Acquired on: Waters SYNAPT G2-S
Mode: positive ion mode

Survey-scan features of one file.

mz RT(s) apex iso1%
1100.483 424 6.7e2 -
308.208 424 6.6e2 -
139.988 424 3.4e2 -
1091.539 425 2.6e3 61
423.362 425 1.1e3 -
1107.525 425 7.4e2 -
179.143 426 2.0e3 -
368.150 426 1.4e3 -
1170.453 426 7.0e2 -
1040.789 426 5.7e2 -
384.115 427 8.4e2 -
351.213 427 5.7e2 -
1170.770 427 5.6e2 -
958.464 427 5.5e2 -
144.992 427 5.0e2 -
1166.140 428 4.4e2 -
914.439 430 5.3e2 -
990.484 430 5.2e2 -
1039.546 431 4.4e3 -
277.216 431 1.3e3 -
1101.424 431 5.9e2 -
376.260 432 7.0e3 -
423.236 433 9.5e2 -
975.201 433 5.8e2 -
923.498 435 1.5e3 -
219.138 435 9.5e2 -
333.204 437 9.0e2 -
366.225 437 5.5e2 -
357.168 437 4.7e2 -
174.128 438 5.8e2 -
225.184 439 3.9e2 -
357.206 441 3.1e3 -
336.251 441 2.5e3 -
357.209 442 1.1e3 -
352.225 442 4.2e2 -
191.143 443 6.8e2 -
976.514 443 5.3e2 -
280.264 443 4.1e2 -
254.248 443 3.3e2 -
279.232 445 3.2e3 -
337.236 445 2.7e3 24
119.086 445 1.9e3 -
261.223 445 4.0e2 -
337.254 446 6.7e2 -
810.429 446 5.2e2 -
186.185 446 5.1e2 -
296.258 446 4.0e2 -
812.442 447 1.2e3 57
980.454 448 7.1e2 -
977.506 448 4.3e2 -
294.241 449 5.9e2 -
330.207 449 3.8e2 -
337.235 450 1.2e3 -
350.254 450 1.1e3 26
268.264 451 6.4e3 -
371.327 451 2.4e3 -
329.317 451 1.8e3 -
334.235 451 1.2e3 -
353.211 451 5.1e2 -
350.210 451 4.2e2 -
105.034 454 7.4e2 -
995.420 454 4.0e2 -
307.188 455 1.7e3 26
346.310 455 1.3e3 -
979.449 455 1.2e3 -
439.357 455 9.5e2 -
249.183 455 3.4e2 -
435.199 456 1.9e3 -
451.173 456 6.9e2 -
323.162 456 4.0e2 35
229.085 457 7.9e2 -
144.993 457 5.6e2 -
337.258 458 5.1e2 -
175.133 459 5.4e3 -
103.076 459 4.9e3 -
359.241 459 1.9e3 -
803.400 459 6.1e2 -
542.323 460 1.8e3 -
979.461 461 6.0e2 -
228.269 461 5.5e2 -
277.216 462 1.6e3 18
292.226 462 1.1e3 -
320.257 463 1.7e3 -
440.338 463 4.7e2 -
374.326 464 2.1e3 -
212.237 464 8.3e2 -
732.547 464 5.5e2 -
334.236 465 3.9e3 13
350.209 465 1.1e3 22
242.284 465 6.8e2 -
294.244 465 3.8e2 -
227.201 465 3.3e2 -
494.324 466 6.4e3 29
823.314 467 5.1e3 48
839.290 467 3.6e3 39
818.362 467 2.0e3 -
379.245 467 1.2e3 -
640.346 468 2.0e3 -
812.442 468 7.4e2 -
306.280 468 4.8e2 -
